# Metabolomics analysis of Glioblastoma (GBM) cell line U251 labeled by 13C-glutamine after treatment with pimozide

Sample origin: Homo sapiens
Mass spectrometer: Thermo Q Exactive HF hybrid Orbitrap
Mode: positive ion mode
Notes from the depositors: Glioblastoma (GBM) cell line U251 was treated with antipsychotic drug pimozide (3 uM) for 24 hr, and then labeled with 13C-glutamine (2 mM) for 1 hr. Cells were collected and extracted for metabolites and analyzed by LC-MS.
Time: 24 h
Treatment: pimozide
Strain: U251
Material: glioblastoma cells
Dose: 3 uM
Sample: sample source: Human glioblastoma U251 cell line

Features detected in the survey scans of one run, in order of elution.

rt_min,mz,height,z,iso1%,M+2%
22.11,148.935,3.2e5,-,-,-
22.11,192.138,3.0e5,-,-,-
22.11,86.096,2.7e5,-,-,-
22.11,286.906,2.7e5,-,-,-
22.11,298.925,2.6e5,-,-,-
22.11,184.169,2.4e5,-,-,-
22.11,133.960,2.0e5,-,-,-
22.11,152.107,2.0e5,-,-,-
22.11,115.123,1.9e5,-,-,-
22.11,349.182,1.8e5,-,-,-
22.11,215.125,1.8e5,-,-,-
22.12,224.128,1.4e6,1,16,-
22.12,104.992,1.4e6,-,-,-
22.12,376.941,1.4e6,-,-,-
22.12,172.979,1.3e6,-,-,-
22.12,60.056,1.2e6,-,-,-
22.12,498.901,1.2e6,-,-,-
22.12,444.928,1.2e6,-,-,-
22.12,308.954,1.2e6,-,-,-
22.12,162.907,1.1e6,-,-,-
22.12,261.130,1.0e6,-,-,-
22.12,202.180,8.6e5,-,-,-
22.12,265.111,7.3e5,-,-,-
22.12,222.112,7.2e5,-,-,-
22.12,249.914,6.9e5,-,-,-
22.12,317.901,6.2e5,-,-,-
22.12,147.052,5.1e5,-,-,-
22.12,277.909,4.9e5,-,-,-
22.12,88.050,4.1e5,-,-,-
22.12,320.863,4.0e5,-,-,-
22.12,83.060,3.6e5,-,-,-
22.12,331.916,3.5e5,-,-,-
22.12,88.075,3.5e5,-,-,-
22.12,305.156,3.1e5,-,-,-
22.12,298.861,3.1e5,-,-,-
22.12,242.925,3.0e5,-,-,-
22.12,113.107,2.9e5,-,-,-
22.12,291.925,2.7e5,-,-,-
22.12,145.979,2.7e5,-,-,-
22.12,87.055,2.6e5,-,-,-
22.12,250.093,2.6e5,-,-,-
22.12,312.877,2.6e5,-,-,-
22.12,127.123,2.3e5,-,-,-
22.12,132.102,2.0e5,-,-,-
22.12,437.192,2.0e5,-,-,-
22.12,170.117,2.0e5,-,-,-
22.12,157.170,1.9e5,-,-,-
22.12,100.112,1.4e6,-,-,-
22.12,388.897,1.3e6,1,36,40
22.12,84.081,1.2e6,-,-,-
22.12,374.881,1.1e6,1,34,-
22.12,322.904,9.8e5,-,-,-
22.12,161.596,9.7e5,2,12,-
22.12,456.884,9.6e5,-,-,-
22.12,213.146,9.3e5,-,-,-
22.12,117.138,8.8e5,-,-,-
22.12,308.889,8.6e5,-,-,-
22.12,334.926,8.1e5,-,-,-
22.12,442.869,5.7e5,-,-,-
22.12,310.881,5.1e5,-,-,-
22.12,402.912,4.9e5,-,-,-
22.12,296.865,4.8e5,-,-,-
22.12,470.899,3.6e5,-,-,-
22.12,336.921,3.3e5,-,-,-
22.12,132.076,3.3e5,-,-,-
22.12,364.852,2.7e5,-,-,-
22.12,242.894,2.3e5,-,-,-
22.12,354.931,2.1e5,-,-,-
22.12,432.839,2.0e5,-,-,-
22.12,142.159,1.8e5,-,-,-
22.12,254.918,1.3e6,-,-,-
22.12,72.081,9.3e5,-,-,-
22.12,89.107,9.1e5,-,-,-
22.12,268.933,6.7e5,-,-,-
22.12,211.946,6.1e5,-,-,-
22.12,240.902,5.5e5,-,-,-
22.12,402.848,4.5e5,-,-,-
22.12,146.165,3.4e5,-,-,-
22.12,151.096,2.7e5,-,-,-
22.12,386.837,2.1e5,-,-,-
22.12,97.009,1.3e6,-,-,-
22.12,174.957,1.2e6,-,-,-
22.12,133.974,1.1e6,-,-,-
22.12,110.514,8.9e5,-,-,-
22.12,140.975,8.7e5,-,-,-
22.12,225.962,7.5e5,-,-,-
22.12,176.953,7.1e5,-,-,-
22.12,89.002,6.6e5,-,-,-
22.12,400.852,6.3e5,-,-,-
22.12,183.993,6.1e5,-,-,-
22.12,124.964,6.1e5,-,-,-
22.12,373.891,5.5e5,-,-,-
22.12,414.868,5.2e5,-,-,-
22.12,79.997,5.0e5,-,-,-
22.12,98.007,4.6e5,-,-,-
22.12,182.961,4.1e5,-,-,-
22.12,92.037,3.9e5,-,-,-
22.12,106.520,3.9e5,-,-,-
22.12,97.953,3.9e5,-,-,-
22.12,185.997,3.7e5,-,-,-
22.12,82.537,3.5e5,-,-,-
22.12,127.967,3.4e5,-,-,-
22.12,346.880,3.2e5,-,-,-
22.12,416.864,3.1e5,-,-,-
22.12,364.890,3.1e5,-,-,-
22.12,332.865,2.9e5,-,-,-
22.12,169.984,2.5e5,-,-,-
22.12,213.941,2.5e5,-,-,-
22.12,126.960,2.3e5,-,-,-
22.12,256.175,2.2e5,-,-,-
22.12,343.923,2.2e5,-,-,-
22.12,441.296,2.1e5,-,-,-
22.12,334.861,2.1e5,-,-,-
22.13,161.968,1.4e6,-,-,-
22.13,305.904,1.2e6,-,-,-
22.13,91.505,1.2e6,-,-,-
22.13,109.019,1.2e6,-,-,-
22.13,78.999,1.2e6,-,-,-
22.13,145.954,1.1e6,-,-,-
22.13,101.011,1.1e6,-,-,-
22.13,126.967,1.1e6,-,-,-
22.13,156.990,1.1e6,-,-,-
22.13,112.519,1.0e6,-,-,-
22.13,319.920,9.5e5,-,-,-
22.13,307.900,9.4e5,-,-,-
22.13,346.931,9.3e5,-,-,-
22.13,323.914,9.2e5,-,-,-
22.13,125.972,8.7e5,-,-,-
22.13,321.915,8.2e5,-,-,-
22.13,121.023,8.1e5,-,-,-
22.13,188.978,8.0e5,-,-,-
22.13,119.957,8.0e5,-,-,-
22.13,143.981,7.9e5,-,-,-
22.13,112.967,7.7e5,-,-,-
22.13,209.013,6.8e5,-,-,-
22.13,133.930,6.7e5,-,-,-
22.13,291.889,6.6e5,-,-,-
22.13,309.898,6.4e5,-,-,-
22.13,332.915,5.3e5,-,-,-
22.13,114.956,5.3e5,-,-,-
22.13,293.884,5.2e5,-,-,-
22.13,325.910,5.2e5,-,-,-
22.13,163.965,5.1e5,-,-,-
22.13,337.930,4.7e5,-,-,-
22.13,387.907,4.6e5,-,-,-
22.13,90.526,4.5e5,-,-,-
22.13,111.519,4.5e5,-,-,-
22.13,114.016,4.4e5,-,-,-
22.13,360.947,4.4e5,-,-,-
22.13,79.018,4.4e5,-,-,-
22.13,334.910,4.4e5,-,-,-
22.13,110.016,4.2e5,-,-,-
22.13,99.969,4.2e5,-,-,-
22.13,200.973,4.1e5,1,22,-
22.13,125.986,4.1e5,-,-,-
22.13,102.954,3.8e5,-,-,-
22.13,128.963,3.7e5,-,-,-
22.13,339.925,3.6e5,-,-,-
22.13,350.875,3.3e5,-,-,-
22.13,348.876,3.3e5,-,-,-
22.13,120.965,3.2e5,-,-,-
22.13,179.978,3.1e5,-,-,-
22.13,107.517,3.0e5,-,-,-
22.13,69.994,2.6e5,-,-,-
22.13,190.978,2.5e5,-,-,-
22.13,131.533,2.2e5,-,-,-
22.13,338.899,2.2e5,-,-,-
22.13,327.907,2.1e5,-,-,-
22.13,120.527,2.1e5,-,-,-
22.13,117.523,1.9e5,-,-,-
22.13,140.961,9.9e5,-,-,-
22.13,154.977,9.8e5,-,-,-
22.13,142.991,9.1e5,1,9,-
22.13,181.988,8.1e5,-,-,-
22.13,348.926,6.3e5,-,-,-
22.13,196.004,5.3e5,-,-,-
22.13,311.895,3.9e5,-,-,-
22.13,153.993,2.6e5,-,-,-
22.13,96.972,2.6e5,-,-,-
22.13,178.949,2.5e5,-,-,-
22.13,350.922,2.3e5,-,-,-
22.13,175.001,1.9e5,-,-,-
22.13,195.993,5.6e5,-,-,-
22.13,315.928,2.5e5,-,-,-
22.13,98.515,1.9e5,-,-,-
22.13,167.012,1.8e5,-,-,-
22.13,154.967,4.6e5,-,-,-
22.13,146.019,2.7e5,-,-,-
22.13,303.904,1.8e5,-,-,-
22.14,61.028,1.4e6,-,-,-
22.15,126.972,1.9e5,-,-,-
22.15,348.069,1.8e5,-,-,-
22.20,131.929,3.1e5,-,-,-
22.21,172.956,4.8e5,-,-,-
22.34,74.060,5.5e5,-,-,-
22.41,103.955,4.2e5,-,-,-
22.44,371.314,2.9e5,-,-,-
22.46,74.096,2.4e5,-,-,-
22.52,87.004,2.0e5,-,-,-
22.53,99.014,2.9e5,-,-,-
22.54,110.020,9.4e5,-,-,-
22.54,74.060,5.3e5,-,-,-
22.54,154.990,4.6e5,-,-,-
22.54,195.005,3.7e5,-,-,-
22.54,138.995,3.2e5,-,-,-
22.55,105.954,1.9e5,-,-,-
22.55,97.514,3.1e5,-,-,-
22.56,121.966,3.1e5,-,-,-
22.62,69.045,2.6e5,-,-,-
22.64,111.984,2.9e5,-,-,-
22.64,332.922,1.8e5,-,-,-
22.66,180.989,2.4e5,-,-,-
22.70,214.987,1.5e6,-,-,-
22.70,287.888,2.6e5,-,-,-
22.70,174.988,2.2e5,-,-,-
22.71,132.958,4.0e5,-,-,-
22.72,153.979,7.8e5,-,-,-
22.72,172.977,6.7e5,-,-,-
22.72,114.947,1.9e5,-,-,-
22.72,139.963,2.8e5,-,-,-
22.72,183.988,2.4e5,-,-,-
22.73,74.060,5.3e5,-,-,-
22.73,171.989,2.7e5,-,-,-
22.74,97.969,9.8e5,-,-,-
22.75,301.904,3.1e5,-,-,-
22.76,156.978,5.1e5,-,-,-
22.76,191.971,2.9e5,-,-,-
22.76,111.968,2.1e5,-,-,-
22.78,131.974,3.5e5,-,-,-
22.78,87.004,2.6e5,-,-,-
22.78,74.096,2.4e5,-,-,-
22.93,84.081,2.4e5,-,-,-
22.98,84.081,2.4e5,1,5,-
23.13,84.081,2.6e5,-,-,-
23.14,61.028,4.6e5,-,-,-
23.39,84.081,2.4e5,-,-,-
23.44,84.081,2.5e5,-,-,-
